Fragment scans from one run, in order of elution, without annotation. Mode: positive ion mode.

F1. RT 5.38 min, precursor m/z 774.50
281.0567 / 22.4
283.0490 / 24.2
503.0963 / 25.8
504.1136 / 42.7
505.1242 / 21.4
660.7075 / 34.2
747.8762 / 44.5
752.5089 / 31.2
752.7219 / 26.0
758.2208 / 100.0
759.2142 / 60.6
760.2341 / 68.7
764.1524 / 36.7
765.3680 / 42.0

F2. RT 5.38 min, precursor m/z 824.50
466.0457 / 2.7
526.0682 / 2.6
560.8997 / 2.2
575.9277 / 2.3
602.9086 / 13.7
652.9705 / 7.1
656.7853 / 5.9
730.8219 / 5.9
779.8658 / 2.6
803.8785 / 75.5
804.8801 / 19.1
805.8651 / 2.4
821.8872 / 100.0
822.8896 / 29.8

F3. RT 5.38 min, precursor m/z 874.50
821.9409 / 2.4
843.8591 / 3.2
851.1879 / 2.8
856.7988 / 2.7
856.8518 / 2.2
859.8440 / 100.0
860.8340 / 39.9
861.8503 / 14.0
862.3347 / 3.4
864.8289 / 2.5
867.7551 / 3.2
868.3501 / 3.6
868.4292 / 3.6
869.7448 / 3.2

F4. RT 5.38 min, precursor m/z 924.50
843.8676 / 48.0
844.8528 / 21.9
859.8441 / 100.0
860.8464 / 36.9
861.8171 / 14.6
865.8674 / 21.0
901.4291 / 32.3
901.8257 / 47.4
908.2479 / 14.0
908.6074 / 17.2
908.6797 / 19.3
914.7349 / 15.1
917.7932 / 25.0
918.8584 / 13.1

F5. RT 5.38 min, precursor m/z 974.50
307.0492 / 12.9
715.9551 / 18.4
821.8889 / 45.3
843.8731 / 74.7
859.8435 / 100.0
860.8630 / 21.7
953.9835 / 18.2
954.7742 / 27.4
955.1295 / 22.9
962.8011 / 24.3
968.1365 / 16.9
968.4695 / 16.8
968.9399 / 12.2
969.1333 / 24.7

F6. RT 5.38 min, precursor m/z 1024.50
261.0692 / 17.2
657.2272 / 15.9
821.8755 / 30.4
843.8763 / 100.0
844.8756 / 32.6
850.3293 / 32.5
859.8680 / 75.3
860.8389 / 38.5
1001.0551 / 15.7
1007.3652 / 55.1
1008.3875 / 23.8
1009.7770 / 15.8
1013.9290 / 19.8
1017.4551 / 15.8

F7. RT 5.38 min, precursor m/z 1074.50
137.0478 / 9.2
209.0394 / 22.8
261.0664 / 27.5
307.0483 / 41.5
657.2054 / 13.4
843.8597 / 45.5
844.8610 / 37.9
859.8342 / 100.0
860.8241 / 11.6
860.8837 / 23.0
917.7828 / 7.9
1035.1791 / 25.2
1051.6746 / 8.5
1057.9077 / 59.4

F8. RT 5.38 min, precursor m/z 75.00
51.0234 / 5.4
53.0025 / 18.6
53.0387 / 6.2
55.0536 / 6.0
56.0475 / 6.0
58.0279 / 2.6
59.0506 / 100.0
60.0459 / 6.9
60.0816 / 4.9
61.0346 / 12.9
65.0384 / 5.1
69.0449 / 15.5
70.0645 / 3.5
72.0801 / 2.9

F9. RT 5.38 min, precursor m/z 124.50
55.0535 / 28.1
58.0639 / 80.2
59.0482 / 72.3
59.0717 / 28.4
65.0367 / 63.6
70.0638 / 25.5
73.0648 / 35.3
77.0376 / 44.2
79.0526 / 24.8
86.0607 / 33.0
86.0950 / 35.4
91.0520 / 28.9
118.0841 / 100.0
121.0267 / 34.1

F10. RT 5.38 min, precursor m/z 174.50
55.0542 / 7.7
65.0390 / 6.9
72.0800 / 14.6
120.0454 / 8.9
133.0314 / 6.7
135.0443 / 11.9
138.0543 / 8.7
148.0398 / 100.0
149.0420 / 17.9
153.0663 / 11.1
159.1135 / 20.8
166.0499 / 65.5
167.0540 / 12.7
171.1133 / 6.7

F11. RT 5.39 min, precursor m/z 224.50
59.0606 / 20.8
91.0553 / 33.9
119.0504 / 42.7
123.0444 / 62.5
132.0431 / 25.8
136.0763 / 100.0
142.0874 / 21.7
147.0458 / 37.5
149.0242 / 37.7
165.0558 / 86.4
166.0553 / 24.3
177.1036 / 34.8
205.1600 / 50.1
220.1814 / 23.9

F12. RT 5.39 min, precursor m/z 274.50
121.0282 / 4.3
125.0030 / 3.4
136.0654 / 7.4
137.0453 / 28.7
149.0220 / 100.0
150.0258 / 10.2
151.0602 / 8.1
152.0567 / 4.2
166.0674 / 5.3
193.0844 / 4.1
205.0866 / 6.2
223.1069 / 4.7
230.1319 / 3.8
261.0861 / 6.4

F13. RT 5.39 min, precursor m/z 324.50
149.0560 / 23.8
159.1106 / 78.8
173.0777 / 24.5
174.9966 / 23.4
188.0528 / 29.5
197.9278 / 26.2
217.1183 / 25.8
267.1632 / 28.1
301.1427 / 30.7
305.1114 / 65.2
307.0401 / 49.9
310.1760 / 44.1
319.1377 / 100.0
321.0615 / 27.2

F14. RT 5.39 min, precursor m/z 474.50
147.0658 / 31.1
221.0842 / 34.5
281.0513 / 23.0
295.1061 / 27.7
341.0187 / 94.5
342.0157 / 36.0
343.0192 / 22.7
369.1234 / 26.7
429.0896 / 100.0
430.0858 / 42.5
431.0908 / 26.3
445.1237 / 89.1
446.1230 / 38.4
447.1203 / 20.6

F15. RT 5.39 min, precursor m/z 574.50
112.8925 / 39.2
207.0265 / 37.6
223.0843 / 72.7
307.0451 / 48.2
551.2120 / 86.0
551.2678 / 54.0
552.2165 / 100.0
555.3220 / 57.3
556.2677 / 43.0
557.2947 / 86.8
559.1091 / 90.4
563.5174 / 50.5
565.2318 / 57.8
567.2279 / 43.5

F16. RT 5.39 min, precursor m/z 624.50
147.0674 / 7.9
221.0809 / 19.0
245.0780 / 8.1
266.9990 / 13.6
281.0465 / 12.4
283.0482 / 12.5
355.0688 / 61.7
356.0726 / 16.8
357.0667 / 16.1
583.7478 / 14.7
610.1799 / 100.0
611.1893 / 55.4
612.1837 / 36.7
613.1823 / 15.6

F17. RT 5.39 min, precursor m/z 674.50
301.9367 / 8.6
341.0187 / 6.7
355.0689 / 10.4
428.8335 / 26.0
429.0877 / 13.0
430.0960 / 6.3
455.8211 / 15.6
516.8657 / 6.3
583.7394 / 36.5
644.7859 / 100.0
645.7968 / 21.3
656.3398 / 6.7
661.8188 / 12.0
666.7643 / 25.9

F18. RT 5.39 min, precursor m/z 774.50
112.8945 / 13.6
281.0513 / 21.4
283.0321 / 13.5
429.0945 / 16.6
606.9921 / 19.9
709.9287 / 14.2
747.8472 / 36.5
755.7930 / 14.7
756.7562 / 14.7
758.2245 / 100.0
758.3554 / 14.7
759.2206 / 86.9
760.2234 / 61.3
761.2375 / 37.1

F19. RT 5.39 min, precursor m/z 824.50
526.0685 / 4.3
542.8885 / 3.9
602.9114 / 20.8
603.9134 / 4.6
639.7519 / 5.6
652.9713 / 8.7
656.7746 / 5.8
730.8220 / 11.1
779.8776 / 4.4
803.8745 / 93.7
804.8759 / 25.0
805.8715 / 5.2
821.8863 / 100.0
822.8903 / 29.7

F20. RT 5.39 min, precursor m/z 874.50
307.0431 / 3.4
666.7792 / 5.6
714.8024 / 1.9
821.8817 / 4.2
821.9059 / 2.1
843.8699 / 14.0
844.8862 / 4.2
856.3434 / 11.1
859.8417 / 100.0
860.2159 / 2.8
860.8373 / 28.7
861.8445 / 14.9
862.3090 / 5.6
863.8399 / 2.8

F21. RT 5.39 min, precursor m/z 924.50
843.8636 / 100.0
844.8593 / 39.2
859.8312 / 71.5
860.8466 / 16.5
901.8353 / 39.1
902.8376 / 35.3
906.2631 / 22.3
907.2576 / 19.7
908.1125 / 26.0
915.4456 / 23.5
917.8011 / 52.6
919.8009 / 27.8
921.9872 / 27.8
922.8436 / 18.4

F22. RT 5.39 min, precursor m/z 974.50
803.8694 / 19.3
843.8672 / 23.7
859.8486 / 100.0
862.8772 / 23.9
917.7948 / 24.6
954.7781 / 16.7
955.1518 / 19.5
956.8834 / 22.3
962.7798 / 26.7
967.4249 / 39.3
968.4652 / 28.3
968.8060 / 32.6
969.8114 / 56.4
972.5120 / 17.0

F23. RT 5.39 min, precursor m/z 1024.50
261.0653 / 11.4
843.8754 / 45.1
844.8479 / 26.0
859.8467 / 100.0
860.8336 / 26.0
968.5786 / 11.1
1001.0988 / 11.3
1002.4385 / 18.3
1002.7215 / 8.5
1008.4655 / 8.4
1008.7632 / 11.3
1012.4581 / 8.5
1014.9131 / 8.5
1015.7997 / 11.4

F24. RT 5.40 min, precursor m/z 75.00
53.0031 / 11.7
55.0552 / 4.5
56.0471 / 4.5
58.8719 / 4.2
58.9935 / 4.1
59.0505 / 100.0
60.0473 / 10.5
60.0820 / 5.0
61.0293 / 2.7
61.0427 / 7.1
68.0471 / 3.9
69.0444 / 21.4
70.0645 / 6.9
72.0818 / 5.9

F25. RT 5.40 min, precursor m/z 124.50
55.0533 / 17.3
58.0642 / 33.9
59.0482 / 35.3
65.0377 / 19.8
72.0802 / 24.1
73.0640 / 24.3
79.0525 / 18.0
86.0596 / 22.3
86.0947 / 32.0
87.0409 / 15.4
89.0583 / 37.4
115.0383 / 24.0
118.0849 / 100.0
121.0292 / 18.3

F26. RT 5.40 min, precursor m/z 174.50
55.0553 / 6.6
65.0393 / 8.9
72.0810 / 14.2
92.0501 / 7.1
104.0528 / 7.1
120.0452 / 7.6
135.0455 / 10.7
138.0575 / 7.1
148.0405 / 100.0
149.0430 / 15.7
153.0666 / 10.1
159.1141 / 17.9
166.0511 / 58.3
167.0544 / 10.7

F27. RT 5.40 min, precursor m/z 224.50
91.0550 / 37.2
119.0492 / 56.0
123.0450 / 61.0
136.0756 / 100.0
147.0433 / 31.3
149.0231 / 35.0
163.0390 / 20.1
165.0552 / 86.7
166.0542 / 26.0
177.1019 / 41.3
205.1583 / 61.7
218.1361 / 20.9
220.1817 / 30.3
222.1119 / 22.7

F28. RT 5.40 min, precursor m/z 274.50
121.0292 / 5.1
136.0699 / 4.4
137.0453 / 23.5
149.0229 / 100.0
150.0262 / 10.3
151.0599 / 9.5
159.0271 / 4.5
166.0710 / 5.3
205.0871 / 7.1
223.1080 / 6.9
258.1187 / 5.4
261.0828 / 7.6
262.1670 / 4.0
267.1667 / 5.3

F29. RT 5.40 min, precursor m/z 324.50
144.0503 / 49.9
148.0631 / 46.1
152.0645 / 63.2
157.0907 / 40.3
159.1107 / 54.4
160.0699 / 66.4
197.9271 / 58.9
295.1017 / 40.7
305.1124 / 60.1
307.0411 / 100.0
310.1711 / 42.1
319.1335 / 87.5
321.0568 / 68.6
321.1176 / 47.0

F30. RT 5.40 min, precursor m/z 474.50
147.0652 / 32.7
207.0331 / 23.2
221.0858 / 31.9
341.0179 / 88.8
342.0163 / 51.8
343.0125 / 28.0
369.1187 / 24.6
429.0881 / 52.4
430.0889 / 30.8
431.0870 / 23.1
445.1191 / 100.0
446.1208 / 39.1
447.1139 / 27.4
462.1486 / 21.0

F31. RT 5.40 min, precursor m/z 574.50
212.8435 / 21.6
221.0796 / 53.6
235.0102 / 28.6
307.0361 / 67.7
411.1673 / 20.0
427.1003 / 30.6
446.2549 / 20.9
552.2222 / 26.3
556.2764 / 35.2
558.2596 / 29.1
563.2147 / 100.0
564.2269 / 29.4
565.2188 / 35.5
570.2668 / 26.9

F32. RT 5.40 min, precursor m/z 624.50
221.0820 / 16.7
266.9974 / 7.6
281.0515 / 19.7
355.0693 / 63.6
356.0683 / 18.8
357.0686 / 14.1
400.9832 / 6.3
610.1846 / 100.0
610.2520 / 10.5
611.1811 / 78.6
612.1834 / 52.3
613.1890 / 27.8
614.1658 / 13.5
621.2528 / 10.3

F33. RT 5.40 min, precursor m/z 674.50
341.0117 / 9.1
355.0662 / 5.3
428.8348 / 15.2
429.0876 / 17.6
430.0912 / 9.4
431.0850 / 5.8
455.8249 / 16.9
583.7403 / 38.5
644.7889 / 100.0
645.7823 / 20.5
646.8161 / 8.6
661.8165 / 9.7
666.7846 / 22.3
667.2003 / 5.8

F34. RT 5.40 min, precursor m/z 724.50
112.8890 / 33.8
261.0645 / 17.9
445.7926 / 20.0
581.8511 / 22.8
644.7543 / 32.0
666.7938 / 24.4
695.9869 / 100.0
696.9636 / 33.3
705.7903 / 33.5
710.3690 / 25.2
712.3357 / 50.9
714.2366 / 51.0
717.3571 / 25.3
717.8602 / 33.8

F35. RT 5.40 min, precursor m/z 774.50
112.8941 / 19.6
660.7431 / 16.8
747.8394 / 27.1
751.2999 / 21.5
758.2202 / 100.0
759.1123 / 25.2
759.2154 / 87.4
760.2209 / 74.6
761.2283 / 29.1
763.3383 / 14.5
764.7101 / 14.5
765.3976 / 14.5
765.9838 / 25.4
768.8885 / 18.2

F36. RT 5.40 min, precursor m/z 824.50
449.0226 / 5.4
500.8797 / 5.0
528.8767 / 5.7
560.8995 / 5.4
602.9048 / 20.7
626.7670 / 6.9
652.9758 / 8.7
656.7880 / 14.4
730.8180 / 7.3
803.8737 / 88.5
804.8743 / 30.3
805.8942 / 6.3
821.8887 / 100.0
822.8813 / 27.1

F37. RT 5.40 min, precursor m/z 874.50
666.7683 / 2.1
821.1873 / 2.3
821.8997 / 10.5
843.8846 / 5.0
859.8472 / 100.0
859.9442 / 2.4
860.3550 / 2.4
860.8478 / 35.4
861.8383 / 11.3
861.9233 / 2.4
862.8552 / 2.7
863.9769 / 1.8
865.3888 / 3.6
866.3737 / 3.0

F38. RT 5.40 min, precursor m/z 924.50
843.8806 / 44.1
859.8425 / 100.0
860.8539 / 32.4
901.1058 / 23.9
901.8359 / 55.9
902.8560 / 20.4
903.8312 / 40.0
906.2664 / 44.6
907.2422 / 25.0
910.0954 / 20.6
917.8030 / 86.1
919.8104 / 49.4
921.9965 / 29.9
922.4434 / 24.1

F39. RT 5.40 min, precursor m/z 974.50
112.8974 / 13.6
843.8516 / 24.6
859.8483 / 100.0
952.8032 / 17.4
954.6523 / 17.4
954.7621 / 46.0
959.8019 / 17.5
968.1375 / 17.7
968.3193 / 35.1
968.4511 / 35.1
968.8140 / 13.2
969.1324 / 21.9
969.4402 / 17.6
969.8423 / 17.6

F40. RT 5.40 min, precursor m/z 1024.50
307.0387 / 21.9
821.8928 / 28.2
843.8651 / 100.0
844.8684 / 15.7
859.8364 / 57.8
861.8474 / 19.2
901.8662 / 14.8
997.8485 / 13.7
1001.9891 / 27.4
1005.9395 / 13.7
1006.5308 / 17.2
1008.4135 / 13.8
1011.4973 / 20.8
1012.4896 / 17.2

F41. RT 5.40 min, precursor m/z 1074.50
225.0057 / 20.8
307.0442 / 18.2
843.8697 / 60.4
843.9364 / 20.0
844.8864 / 20.0
859.8494 / 100.0
917.7797 / 17.4
934.8007 / 14.0
1063.4491 / 11.2
1065.9513 / 37.4
1067.1089 / 11.2
1070.9319 / 26.2
1071.1262 / 11.2
1072.3884 / 18.8

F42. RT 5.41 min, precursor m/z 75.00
53.0009 / 11.8
53.0376 / 5.5
55.0524 / 8.0
58.0631 / 4.5
59.0487 / 100.0
60.0428 / 13.0
60.0807 / 4.7
61.0278 / 6.2
61.0386 / 3.6
69.0421 / 18.5
70.0621 / 4.8
72.0800 / 9.1
72.9352 / 3.7
73.0644 / 6.5

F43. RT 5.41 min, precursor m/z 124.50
58.0638 / 78.2
59.0481 / 57.2
65.0372 / 32.3
70.0658 / 22.3
72.0791 / 25.0
73.0642 / 17.6
77.0386 / 20.1
86.0600 / 21.1
86.0982 / 28.1
89.0583 / 20.6
91.0527 / 19.7
117.0695 / 16.8
118.0854 / 100.0
121.0296 / 22.6

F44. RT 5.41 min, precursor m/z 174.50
55.0547 / 6.9
65.0380 / 8.8
72.0815 / 14.8
104.0529 / 6.8
120.0446 / 7.5
135.0441 / 9.9
138.0544 / 7.8
148.0400 / 100.0
149.0415 / 13.6
153.0657 / 9.0
159.1142 / 22.2
166.0507 / 63.8
167.0551 / 14.3
171.1118 / 6.7

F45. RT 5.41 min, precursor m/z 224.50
59.0601 / 23.8
91.0537 / 52.6
95.0490 / 24.3
119.0495 / 65.8
123.0444 / 63.6
132.0419 / 27.9
136.0761 / 100.0
147.0456 / 30.9
149.0234 / 53.9
165.0567 / 94.9
177.1071 / 40.3
203.0516 / 24.6
205.1598 / 65.8
220.1829 / 27.8

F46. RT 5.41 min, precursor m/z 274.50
57.0690 / 3.9
121.0285 / 4.0
127.0482 / 3.6
136.0603 / 3.9
137.0446 / 17.9
149.0221 / 100.0
150.0260 / 13.6
151.0616 / 6.3
159.0273 / 3.3
166.0716 / 5.2
205.0874 / 5.8
223.1023 / 4.2
258.1256 / 3.6
261.0862 / 3.7

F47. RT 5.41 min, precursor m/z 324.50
137.0576 / 48.6
145.0652 / 33.6
159.1134 / 69.4
174.0377 / 33.2
185.0943 / 44.0
197.9297 / 58.4
213.0669 / 31.3
255.1110 / 43.0
301.1384 / 56.1
305.1154 / 40.9
307.0460 / 60.1
316.1380 / 45.0
319.1346 / 100.0
321.1091 / 45.2

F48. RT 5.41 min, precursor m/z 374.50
73.0457 / 15.7
149.0238 / 50.7
184.0586 / 24.9
199.9231 / 17.2
206.0397 / 17.3
223.1094 / 15.4
267.0008 / 57.0
268.0045 / 16.9
355.0710 / 100.0
356.0670 / 30.6
357.0655 / 27.8
367.1467 / 17.6
371.1008 / 48.3
372.1050 / 18.9

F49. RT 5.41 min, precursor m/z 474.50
147.0654 / 19.9
207.0288 / 24.0
221.0800 / 27.6
281.0506 / 19.4
341.0161 / 100.0
342.0180 / 42.5
343.0167 / 31.7
369.1234 / 21.7
429.0869 / 48.5
430.0896 / 20.6
431.0862 / 18.7
445.1132 / 39.8
446.1181 / 23.8
462.1517 / 15.9

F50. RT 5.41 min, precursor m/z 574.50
112.8932 / 47.6
147.0685 / 54.2
221.0847 / 66.9
222.0826 / 39.8
223.0848 / 49.9
291.0711 / 42.8
323.1805 / 40.0
371.1186 / 48.4
441.1714 / 46.8
445.2501 / 53.4
534.1793 / 70.8
552.2358 / 39.2
553.2275 / 39.3
564.2288 / 100.0

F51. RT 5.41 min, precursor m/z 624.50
221.0866 / 13.6
266.9998 / 17.2
268.0043 / 8.4
355.0721 / 70.3
356.0748 / 23.9
357.0718 / 13.7
371.1046 / 9.5
428.8318 / 8.7
610.1885 / 100.0
611.1874 / 66.6
612.1870 / 54.9
613.1888 / 23.7
614.1984 / 13.9
616.2977 / 13.9

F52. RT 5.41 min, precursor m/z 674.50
341.0244 / 12.6
428.8338 / 16.1
429.0931 / 19.8
430.0907 / 9.7
455.8241 / 20.0
517.8931 / 7.9
583.7286 / 38.3
604.9619 / 7.6
642.3239 / 7.5
644.7918 / 100.0
645.8033 / 8.4
661.8303 / 15.5
666.7802 / 30.2
667.7653 / 10.0

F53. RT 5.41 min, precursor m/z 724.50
112.8946 / 44.7
404.1277 / 25.2
487.9909 / 27.7
562.9177 / 29.9
660.7484 / 59.4
677.9671 / 43.5
688.7729 / 32.8
689.3326 / 21.9
695.9937 / 100.0
696.9808 / 33.0
702.6033 / 22.1
704.7237 / 22.2
716.5826 / 44.7
722.5909 / 44.8

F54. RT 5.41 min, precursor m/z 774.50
281.0432 / 19.9
282.0432 / 15.8
341.0147 / 17.5
503.0970 / 17.8
504.1295 / 26.7
507.4008 / 14.1
747.8170 / 17.2
755.7783 / 17.3
758.2190 / 100.0
759.2190 / 78.5
759.7280 / 17.3
760.2156 / 98.3
761.2325 / 34.8
763.3758 / 21.7

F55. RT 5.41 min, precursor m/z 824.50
449.0204 / 5.4
526.0729 / 4.0
528.8738 / 3.0
575.9130 / 3.4
602.9091 / 16.3
639.7667 / 5.5
652.9766 / 6.8
656.7910 / 10.0
730.8227 / 7.7
779.8793 / 3.5
803.8727 / 82.3
804.8813 / 19.1
821.8889 / 100.0
822.8887 / 27.7

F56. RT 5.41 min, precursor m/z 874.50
658.3935 / 2.3
821.8669 / 2.9
822.9089 / 3.8
843.8749 / 10.0
850.3376 / 2.6
853.7839 / 2.6
853.9325 / 3.2
857.8380 / 3.0
859.8489 / 100.0
860.8522 / 35.7
861.6299 / 3.9
861.8586 / 15.0
862.8522 / 5.2
869.6366 / 2.6

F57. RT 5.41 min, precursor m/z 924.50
112.8928 / 15.9
843.8734 / 88.6
844.8837 / 26.0
859.8316 / 100.0
860.8568 / 17.5
901.8389 / 73.4
905.4222 / 25.1
906.2464 / 17.8
908.2414 / 39.3
910.2462 / 16.2
913.7571 / 39.4
917.7958 / 52.5
919.8037 / 30.7
922.0146 / 54.0

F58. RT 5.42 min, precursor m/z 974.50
681.7156 / 20.3
720.6865 / 20.8
821.8950 / 72.4
843.8808 / 96.3
844.8787 / 25.6
859.8524 / 100.0
902.7938 / 35.3
954.4543 / 30.1
955.5001 / 36.0
956.1768 / 18.0
968.1313 / 24.1
968.7963 / 24.3
969.1247 / 24.1
970.7432 / 24.2

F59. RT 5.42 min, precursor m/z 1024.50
821.8517 / 27.9
843.8660 / 87.5
859.8441 / 100.0
861.8594 / 28.4
1002.4677 / 20.4
1004.5704 / 46.0
1005.1702 / 20.5
1005.4792 / 40.9
1005.9853 / 35.8
1006.8096 / 25.6
1008.5222 / 20.5
1009.7873 / 20.5
1010.7568 / 20.5
1011.1461 / 23.3

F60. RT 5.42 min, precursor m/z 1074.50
859.8480 / 100.0
917.8145 / 22.3
919.7783 / 33.6
965.5229 / 22.8
1006.2809 / 23.2
1043.7803 / 23.7
1050.3058 / 23.7
1056.2301 / 23.8
1060.4220 / 17.9
1060.5554 / 23.9
1061.4938 / 23.9
1065.8715 / 17.9
1067.3134 / 18.1
1069.4667 / 18.0

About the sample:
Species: Homo sapiens
Acquired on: TripleTOF 5600+
Study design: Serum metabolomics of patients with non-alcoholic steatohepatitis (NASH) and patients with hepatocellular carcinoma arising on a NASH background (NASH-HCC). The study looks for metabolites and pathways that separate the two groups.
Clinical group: NASH with hepatocellular carcinoma
Material: serum
Method: SWATH positive mode
Title: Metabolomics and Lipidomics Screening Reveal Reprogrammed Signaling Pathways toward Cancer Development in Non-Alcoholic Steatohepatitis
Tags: NASH, HCC, Cancer, Metabolomics
